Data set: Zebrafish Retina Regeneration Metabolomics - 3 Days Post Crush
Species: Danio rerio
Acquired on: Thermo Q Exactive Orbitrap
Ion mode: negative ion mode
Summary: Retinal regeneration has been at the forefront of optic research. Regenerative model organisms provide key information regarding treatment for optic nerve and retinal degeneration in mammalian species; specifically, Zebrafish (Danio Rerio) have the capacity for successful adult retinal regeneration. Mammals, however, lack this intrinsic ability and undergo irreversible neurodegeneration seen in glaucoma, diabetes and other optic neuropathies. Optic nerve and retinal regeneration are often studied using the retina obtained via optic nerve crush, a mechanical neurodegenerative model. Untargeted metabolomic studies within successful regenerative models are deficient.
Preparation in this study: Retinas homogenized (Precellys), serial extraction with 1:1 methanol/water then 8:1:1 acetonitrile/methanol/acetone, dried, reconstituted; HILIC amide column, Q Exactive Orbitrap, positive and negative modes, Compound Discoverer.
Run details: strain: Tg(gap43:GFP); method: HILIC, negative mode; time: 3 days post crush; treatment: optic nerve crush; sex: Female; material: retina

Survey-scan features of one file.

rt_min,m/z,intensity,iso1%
3.76,169.833,2.7e5,-
3.76,580.452,2.2e5,34
3.76,150.889,2.2e5,-
3.76,254.992,2.1e5,-
3.76,167.017,1.8e5,-
3.76,79.956,1.8e5,-
3.76,660.262,1.7e5,-
3.76,264.058,1.2e5,-
3.78,92.927,2.1e6,-
3.78,602.303,1.8e6,35
3.78,94.924,1.4e6,-
3.78,441.081,1.1e6,17
3.78,130.956,9.9e5,-
3.78,302.067,4.8e5,-
3.78,576.288,4.1e5,27
3.78,194.049,2.8e5,-
3.78,405.105,2.1e5,-
3.78,158.082,1.8e5,-
3.78,219.078,1.6e5,-
3.78,108.901,1.3e5,-
3.80,235.059,8.0e5,10
3.80,154.062,5.6e5,-
3.80,96.969,3.4e5,-
3.80,123.901,2.0e5,-
3.80,171.007,1.2e5,-
3.81,134.864,2.1e6,-
3.81,134.865,1.3e6,-
3.81,132.899,1.2e6,-
3.81,283.069,1.1e6,10
3.81,137.891,1.0e6,5
3.81,136.862,9.8e5,-
3.81,200.806,1.7e5,-
3.81,180.859,1.7e5,-
3.81,138.859,1.6e5,-
3.81,198.809,1.3e5,-
3.81,177.860,1.2e5,-
3.83,144.869,1.4e5,-
3.87,135.030,6.5e5,-
3.87,193.813,1.8e5,-
3.87,530.303,1.6e5,-
3.87,191.816,1.4e5,-
3.87,195.810,1.2e5,-
3.90,329.483,1.8e5,-
3.90,354.987,1.3e5,-
3.90,293.115,1.2e5,-
3.92,142.972,8.7e5,-
3.92,140.975,8.3e5,-
3.92,70.945,8.2e5,-
3.92,72.942,7.3e5,-
3.92,195.976,6.8e5,-
3.92,87.971,6.4e5,-
3.92,193.979,5.5e5,-
3.92,89.969,3.9e5,-
3.92,144.969,2.7e5,-
3.92,301.983,1.4e5,-
3.92,328.485,1.4e5,-
3.92,356.984,1.3e5,-
3.92,330.482,1.3e5,-
3.92,146.866,1.3e5,-
3.92,108.919,1.2e5,-
3.92,355.985,1.1e5,-
3.92,74.939,1.1e5,-
3.94,277.156,9.9e5,13
3.94,295.113,2.9e5,-
3.94,313.133,2.9e5,-
3.94,173.072,1.8e5,-
3.94,303.980,1.4e5,-
3.94,106.922,1.4e5,-
3.94,331.090,1.2e5,-
3.94,327.487,1.1e5,-
3.95,187.015,1.5e6,-
3.95,268.071,1.3e6,-
3.95,164.837,9.7e5,-
3.95,130.956,7.7e5,-
3.95,229.049,6.6e5,-
3.95,132.953,3.9e5,-
3.95,243.978,3.4e5,-
3.95,231.046,2.6e5,-
3.95,253.020,2.3e5,-
3.95,96.921,2.3e5,-
3.95,278.938,2.0e5,-
3.95,242.962,1.9e5,-
3.95,394.135,1.7e5,-
3.95,160.841,1.7e5,-
3.95,271.023,1.5e5,-
3.95,201.053,1.5e5,-
3.95,332.917,1.4e5,-
3.95,277.942,1.3e5,-
3.95,312.909,1.2e5,-
3.95,280.935,1.1e5,-
3.97,189.019,2.0e6,-
3.97,173.967,6.2e5,-
3.97,254.939,5.5e5,-
3.97,239.906,3.9e5,-
3.97,316.167,3.6e5,-
3.97,108.019,2.7e5,-
3.97,245.975,2.3e5,-
3.97,234.931,2.2e5,-
3.97,150.048,1.9e5,-
3.97,186.011,1.8e5,-
3.97,352.144,1.8e5,-
3.97,255.028,1.7e5,-
3.97,178.858,1.3e5,-
3.97,160.939,1.3e5,-
3.99,199.038,1.7e6,11
3.99,132.867,1.3e6,-
3.99,176.961,1.1e6,-
3.99,329.153,5.2e5,-
3.99,183.006,4.2e5,-
3.99,219.087,3.4e5,-
3.99,138.889,3.3e5,-
3.99,434.100,3.0e5,-
3.99,415.055,2.3e5,-
3.99,243.009,1.9e5,-
3.99,163.064,1.7e5,-
3.99,138.987,1.7e5,-
3.99,199.954,1.6e5,-
4.01,267.066,2.1e6,-
4.01,133.014,2.0e6,-
4.01,139.984,1.0e6,-
4.01,293.082,9.5e5,14
4.01,267.063,7.8e5,-
4.01,303.039,5.9e5,-
4.01,259.023,5.8e5,-
4.01,222.063,5.2e5,-
4.01,393.279,4.5e5,23
4.01,347.058,4.0e5,-
4.01,170.082,3.5e5,-
4.01,257.105,3.4e5,-
4.01,252.088,3.1e5,-
4.01,270.081,2.9e5,-
4.01,229.119,2.6e5,-
4.01,325.033,2.4e5,-
4.01,191.019,2.4e5,-
4.01,305.038,2.2e5,-
4.01,275.036,2.1e5,-
4.01,175.964,2.0e5,-
4.01,255.064,1.9e5,-
4.01,363.062,1.8e5,-
4.01,153.052,1.5e5,-
4.01,265.947,1.3e5,-
4.01,87.723,1.2e5,-
4.01,425.035,1.1e5,-
4.01,186.044,1.1e5,-
4.02,267.081,1.9e6,-
4.02,303.060,1.5e6,20
4.02,571.132,1.3e6,32
4.02,535.155,8.6e5,31
4.02,75.763,5.5e5,-
4.02,108.019,5.1e5,-
4.02,267.060,3.1e5,-
4.02,134.022,2.9e5,-
4.02,418.124,2.5e5,-
4.02,456.098,2.1e5,-
4.02,177.041,2.0e5,-
4.02,87.725,1.7e5,-
4.02,210.063,1.6e5,-
4.02,488.119,1.5e5,-
4.02,349.055,1.2e5,-
4.02,186.045,1.2e5,-
4.04,306.045,9.7e5,-
4.04,454.101,5.3e5,-
4.04,337.069,4.7e5,-
4.04,301.092,3.9e5,-
4.04,149.034,2.0e5,-
4.04,208.001,1.7e5,-
4.04,223.992,1.6e5,-
4.04,190.051,1.3e5,-
4.04,366.999,1.2e5,-
4.04,329.047,1.2e5,-
4.06,150.044,1.6e6,11
4.06,164.021,9.7e5,-
4.06,189.013,9.5e5,-
4.06,241.119,5.5e5,-
4.06,302.067,5.2e5,35
4.06,305.039,4.8e5,-
4.06,107.035,4.7e5,-
4.06,138.889,4.6e5,-
4.06,129.018,3.8e5,-
4.06,281.146,3.8e5,-
4.06,126.030,3.7e5,-
4.06,150.022,3.0e5,-
4.06,300.068,2.8e5,-
4.06,87.728,2.3e5,-
4.06,208.047,2.2e5,-
4.06,260.052,1.8e5,-
4.06,106.027,1.7e5,-
4.06,166.036,1.6e5,-
4.06,639.169,1.6e5,-
4.06,134.017,1.6e5,-
4.06,92.024,1.5e5,-
4.06,789.528,1.3e5,-
4.06,331.150,1.2e5,-
4.06,71.053,1.1e5,-
4.06,339.066,1.1e5,-
4.08,132.899,2.3e6,-
4.08,279.149,1.2e6,-
4.08,241.012,7.3e5,-
4.08,258.054,6.9e5,-
4.08,173.004,6.7e5,-
